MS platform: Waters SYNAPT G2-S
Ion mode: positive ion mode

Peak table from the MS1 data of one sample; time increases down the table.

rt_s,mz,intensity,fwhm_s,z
266,166.958,2.5e2,32,-
270,233.150,1.3e3,25,-
270,102.012,5.3e2,144,-
270,192.947,3.9e2,68,-
273,387.157,1.6e3,25,-
273,263.161,1.9e2,36,-
278,118.064,2.0e3,16,-
278,223.130,2.0e3,25,-
278,163.110,1.8e3,20,-
278,407.102,1.8e3,20,-
278,415.139,1.5e3,32,-
278,157.101,9.2e2,25,-
278,170.995,2.4e2,41,-
278,214.982,2.4e2,40,-
281,479.112,1.2e3,33,-
281,231.097,5.5e2,28,-
281,356.238,3.9e2,31,-
286,163.073,1.8e3,25,-
286,283.160,1.0e3,16,-
286,247.093,8.8e2,16,-
286,209.936,6.2e2,121,-
286,116.950,3.7e2,67,-
286,215.140,2.3e2,31,-
289,307.110,1.2e3,28,-
289,126.970,9.4e2,189,-
289,487.228,3.2e2,40,-
294,223.168,1.0e3,28,-
294,281.170,7.4e2,41,-
294,123.115,5.7e2,31,-
294,193.915,3.9e2,52,-
294,154.964,3.8e2,49,-
294,187.146,3.4e2,28,-
294,213.920,3.3e2,36,-
298,254.056,2.2e3,24,-
298,121.100,2.0e3,16,-
298,163.109,2.0e3,16,-
298,173.094,1.8e3,16,-
298,180.100,1.7e3,16,-
298,263.124,1.3e3,28,-
298,127.037,1.3e3,12,-
